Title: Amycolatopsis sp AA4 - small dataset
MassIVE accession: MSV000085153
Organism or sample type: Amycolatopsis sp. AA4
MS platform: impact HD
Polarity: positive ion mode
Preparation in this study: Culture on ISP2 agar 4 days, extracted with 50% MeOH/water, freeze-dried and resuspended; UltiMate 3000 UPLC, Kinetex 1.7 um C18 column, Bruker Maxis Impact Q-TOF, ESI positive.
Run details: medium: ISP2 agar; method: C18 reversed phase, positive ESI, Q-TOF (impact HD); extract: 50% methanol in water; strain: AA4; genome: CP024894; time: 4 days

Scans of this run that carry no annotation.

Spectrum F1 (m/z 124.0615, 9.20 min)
• mz: 80.019, ab: 49
• mz: 83.029, ab: 355
• mz: 106.041, ab: 65
• mz: 107.033, ab: 178
• mz: 108.039, ab: 69
• mz: 124.061, ab: 999

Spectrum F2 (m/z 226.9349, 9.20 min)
• mz: 69.038, ab: 74
• mz: 90.947, ab: 206
• mz: 95.056, ab: 50
• mz: 97.071, ab: 41
• mz: 107.033, ab: 50
• mz: 148.066, ab: 120
• mz: 149.069, ab: 43
• mz: 170.055, ab: 44
• mz: 184.187, ab: 999
• mz: 185.189, ab: 52
• mz: 188.109, ab: 41

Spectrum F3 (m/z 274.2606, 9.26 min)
• mz: 70.036, ab: 62
• mz: 102.063, ab: 52
• mz: 106.058, ab: 109
• mz: 124.061, ab: 69
• mz: 148.061, ab: 33
• mz: 230.233, ab: 112
• mz: 254.229, ab: 75
• mz: 256.248, ab: 165
• mz: 257.251, ab: 55
• mz: 274.261, ab: 999

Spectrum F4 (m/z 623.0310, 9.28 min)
• mz: 289.929, ab: 60
• mz: 290.915, ab: 50
• mz: 331.944, ab: 70
• mz: 351.953, ab: 43
• mz: 373.959, ab: 42
• mz: 393.963, ab: 148
• mz: 395.959, ab: 34
• mz: 413.970, ab: 121
• mz: 415.966, ab: 123
• mz: 455.982, ab: 108
• mz: 457.977, ab: 51
• mz: 475.988, ab: 184
• mz: 477.986, ab: 284
• mz: 478.970, ab: 39
• mz: 540.003, ab: 811
• mz: 541.005, ab: 106
• mz: 558.017, ab: 245
• mz: 623.030, ab: 999

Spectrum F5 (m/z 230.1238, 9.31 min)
• mz: 66.000, ab: 59
• mz: 100.929, ab: 124
• mz: 107.033, ab: 173
• mz: 118.942, ab: 228
• mz: 119.950, ab: 97
• mz: 121.947, ab: 55
• mz: 124.062, ab: 570
• mz: 127.007, ab: 54
• mz: 128.939, ab: 228
• mz: 147.072, ab: 53
• mz: 148.065, ab: 322
• mz: 149.061, ab: 217
• mz: 189.094, ab: 102
• mz: 190.097, ab: 49
• mz: 230.123, ab: 999

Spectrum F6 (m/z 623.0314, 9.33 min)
• mz: 269.921, ab: 40
• mz: 287.938, ab: 53
• mz: 289.930, ab: 48
• mz: 331.945, ab: 71
• mz: 351.950, ab: 83
• mz: 393.963, ab: 143
• mz: 395.957, ab: 46
• mz: 413.970, ab: 117
• mz: 415.963, ab: 78
• mz: 455.982, ab: 133
• mz: 457.983, ab: 48
• mz: 475.991, ab: 182
• mz: 477.984, ab: 334
• mz: 540.004, ab: 932
• mz: 541.007, ab: 100
• mz: 558.014, ab: 251
• mz: 559.018, ab: 42
• mz: 623.031, ab: 999

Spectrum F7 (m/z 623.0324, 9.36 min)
• mz: 125.966, ab: 39
• mz: 289.930, ab: 50
• mz: 290.914, ab: 43
• mz: 291.928, ab: 35
• mz: 331.943, ab: 93
• mz: 333.940, ab: 49
• mz: 351.952, ab: 57
• mz: 353.945, ab: 51
• mz: 393.962, ab: 231
• mz: 413.969, ab: 115
• mz: 415.967, ab: 117
• mz: 455.982, ab: 178
• mz: 457.979, ab: 57
• mz: 475.989, ab: 193
• mz: 477.984, ab: 287
• mz: 540.004, ab: 793
• mz: 541.009, ab: 87
• mz: 558.016, ab: 278
• mz: 623.033, ab: 999

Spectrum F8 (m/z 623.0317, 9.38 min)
• mz: 125.967, ab: 38
• mz: 269.924, ab: 46
• mz: 289.932, ab: 58
• mz: 291.929, ab: 40
• mz: 331.945, ab: 75
• mz: 351.951, ab: 59
• mz: 393.963, ab: 188
• mz: 395.959, ab: 46
• mz: 413.968, ab: 110
• mz: 415.967, ab: 79
• mz: 455.983, ab: 128
• mz: 457.977, ab: 46
• mz: 475.988, ab: 159
• mz: 477.985, ab: 329
• mz: 478.989, ab: 37
• mz: 540.004, ab: 744
• mz: 541.008, ab: 114
• mz: 558.014, ab: 278
• mz: 623.031, ab: 999

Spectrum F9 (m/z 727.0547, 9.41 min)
• mz: 86.066, ab: 812
• mz: 101.045, ab: 170
• mz: 132.078, ab: 227
• mz: 167.060, ab: 999
• mz: 184.089, ab: 971
• mz: 189.103, ab: 258
• mz: 199.163, ab: 325
• mz: 214.084, ab: 274
• mz: 227.160, ab: 209
• mz: 232.095, ab: 841
• mz: 242.079, ab: 182
• mz: 243.068, ab: 188
• mz: 243.120, ab: 257
• mz: 260.090, ab: 368
• mz: 389.153, ab: 218
• mz: 399.157, ab: 220
• mz: 479.289, ab: 219
• mz: 489.190, ab: 457
• mz: 489.697, ab: 355
• mz: 490.189, ab: 175
• mz: 515.324, ab: 280
• mz: 545.735, ab: 338
• mz: 555.256, ab: 210
• mz: 602.283, ab: 225
• mz: 611.789, ab: 208
• mz: 628.414, ab: 408
• mz: 715.451, ab: 567
• mz: 716.453, ab: 278

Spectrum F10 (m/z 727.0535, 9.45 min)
• mz: 86.067, ab: 466
• mz: 132.077, ab: 269
• mz: 143.093, ab: 154
• mz: 167.061, ab: 758
• mz: 184.088, ab: 999
• mz: 189.104, ab: 239
• mz: 199.160, ab: 184
• mz: 214.083, ab: 167
• mz: 232.096, ab: 652
• mz: 233.101, ab: 124
• mz: 242.079, ab: 202
• mz: 260.093, ab: 601
• mz: 389.154, ab: 137
• mz: 399.156, ab: 146
• mz: 489.198, ab: 370
• mz: 489.697, ab: 196
• mz: 490.197, ab: 122
• mz: 515.321, ab: 222
• mz: 545.742, ab: 223
• mz: 546.235, ab: 160
• mz: 546.739, ab: 158
• mz: 554.748, ab: 323
• mz: 555.253, ab: 171
• mz: 611.283, ab: 166
• mz: 628.414, ab: 259
• mz: 629.418, ab: 153
• mz: 715.454, ab: 734
• mz: 716.450, ab: 379

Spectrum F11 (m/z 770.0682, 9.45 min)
• mz: 86.066, ab: 534
• mz: 102.027, ab: 212
• mz: 129.041, ab: 316
• mz: 132.077, ab: 127
• mz: 143.096, ab: 116
• mz: 147.053, ab: 309
• mz: 159.068, ab: 116
• mz: 189.102, ab: 251
• mz: 230.098, ab: 141
• mz: 240.083, ab: 350
• mz: 241.083, ab: 120
• mz: 256.121, ab: 129
• mz: 258.095, ab: 999
• mz: 259.096, ab: 149
• mz: 371.126, ab: 196
• mz: 389.136, ab: 249
• mz: 439.181, ab: 130
• mz: 515.322, ab: 240
• mz: 516.323, ab: 123
• mz: 563.222, ab: 117
• mz: 605.261, ab: 124
• mz: 619.270, ab: 128
• mz: 619.768, ab: 209
• mz: 628.408, ab: 247
• mz: 675.815, ab: 183
• mz: 715.445, ab: 688
• mz: 716.455, ab: 365
• mz: 736.303, ab: 244

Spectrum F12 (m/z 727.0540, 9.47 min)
• mz: 86.066, ab: 568
• mz: 101.042, ab: 156
• mz: 110.045, ab: 153
• mz: 167.060, ab: 699
• mz: 184.089, ab: 999
• mz: 189.103, ab: 408
• mz: 199.163, ab: 252
• mz: 214.084, ab: 189
• mz: 232.094, ab: 879
• mz: 233.098, ab: 156
• mz: 256.129, ab: 233
• mz: 260.091, ab: 404
• mz: 389.154, ab: 160
• mz: 389.652, ab: 174
• mz: 399.161, ab: 250
• mz: 489.196, ab: 490
• mz: 489.699, ab: 305
• mz: 490.197, ab: 206
• mz: 498.205, ab: 158
• mz: 515.326, ab: 201
• mz: 545.745, ab: 244
• mz: 546.243, ab: 216
• mz: 554.747, ab: 265
• mz: 555.248, ab: 209
• mz: 611.288, ab: 226
• mz: 628.418, ab: 227
• mz: 715.447, ab: 740
• mz: 716.453, ab: 293
